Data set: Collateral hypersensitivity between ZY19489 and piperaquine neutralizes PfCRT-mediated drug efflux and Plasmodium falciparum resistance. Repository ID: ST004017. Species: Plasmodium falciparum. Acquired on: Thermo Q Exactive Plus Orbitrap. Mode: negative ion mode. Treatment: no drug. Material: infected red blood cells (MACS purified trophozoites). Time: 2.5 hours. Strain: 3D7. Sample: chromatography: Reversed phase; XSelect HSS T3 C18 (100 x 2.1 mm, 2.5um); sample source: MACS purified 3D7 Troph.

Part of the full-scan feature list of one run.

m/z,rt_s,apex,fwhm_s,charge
219.143,248,5.7e4,7,-
137.041,249,5.0e5,15,-
287.050,249,6.7e4,11,-
214.034,250,8.7e4,18,-
239.129,264,1.1e5,15,-
225.114,268,6.9e4,86,-
219.144,269,5.8e4,66,-
239.129,296,1.1e5,28,-
225.114,302,7.1e4,24,-
225.114,315,7.1e4,10,-
241.012,323,5.8e4,17,-
225.114,326,6.8e4,8,-
269.213,338,6.5e4,264,-
239.129,338,1.4e5,73,-
225.114,338,7.9e4,15,-
219.144,338,6.5e4,100,-
225.114,343,7.6e4,4,-
225.114,348,7.0e4,8,-
225.114,359,6.7e4,3,-
195.051,379,4.0e5,14,-
425.082,382,1.4e5,11,1
225.114,384,5.7e4,8,-
547.122,395,6.7e4,12,1
246.075,396,9.6e4,8,1
260.060,396,7.3e4,8,-
158.939,397,8.2e4,83,-
425.082,401,2.1e5,6,1
267.074,404,8.7e4,6,-
135.030,405,7.2e4,6,-
232.976,406,8.6e4,52,-
225.114,414,5.9e4,15,1
105.017,423,8.4e4,29,-
247.094,424,4.4e5,9,1
127.002,425,8.1e4,72,-
202.988,427,1.8e5,178,-
245.044,427,1.1e5,6,-
234.976,427,7.3e4,61,-
155.002,428,4.9e5,72,-
383.115,428,1.3e5,5,1
291.989,428,9.9e4,35,1
206.086,428,7.0e4,5,-
96.970,428,3.8e5,2,-
249.979,428,1.5e5,134,-
164.957,430,8.4e4,4,-
254.959,432,1.6e5,6,-
292.915,432,1.1e5,8,-
174.947,432,5.0e5,7,-
216.929,432,4.1e5,7,-
211.002,432,1.4e5,7,-
159.939,432,1.2e5,68,-
115.921,432,8.5e4,33,-
160.936,433,4.5e5,66,-
269.924,433,7.4e4,7,-
308.979,433,6.5e4,7,-
98.974,433,2.1e5,3,-
194.942,433,1.4e5,4,-
194.918,434,6.3e4,3,-
194.968,434,6.1e4,3,-
158.926,435,1.2e5,3,-
194.965,435,5.7e4,7,-
100.934,436,2.8e5,15,-
122.966,436,1.1e5,15,-
194.939,436,6.0e4,5,-
158.926,436,1.6e5,2,-
96.960,436,1.3e5,4,-
96.944,436,9.3e4,5,-
96.961,437,1.6e5,2,-
178.940,437,1.4e5,9,-
608.837,437,1.2e5,13,-
117.929,437,1.1e5,16,-
512.824,437,6.6e4,9,-
114.934,437,6.5e4,7,-
98.974,438,3.7e5,4,-
398.887,438,2.7e5,14,-
96.996,438,1.1e5,4,-
96.977,438,1.0e5,5,-
176.932,438,9.0e4,8,-
96.833,438,8.2e4,5,-
176.940,438,8.2e4,9,-
96.976,438,7.7e4,5,-
194.558,438,5.8e4,5,-
171.103,438,5.8e5,4,-
684.833,438,3.0e5,8,-
96.960,438,1.9e5,4,-
96.980,438,1.3e5,3,-
96.963,438,1.0e5,2,-
397.891,438,8.7e4,13,-
782.810,438,6.1e4,8,-
159.965,439,2.3e5,8,-
624.802,439,7.7e4,14,-
157.087,440,5.6e5,6,-
496.864,440,4.4e5,12,-
174.947,440,4.0e5,5,-
130.944,440,3.0e5,21,-
139.980,440,2.4e5,6,-
156.991,440,1.6e5,12,-
195.951,440,1.5e5,8,-
495.868,440,1.1e5,12,-
757.922,440,8.2e4,8,-
594.841,440,6.8e4,12,-
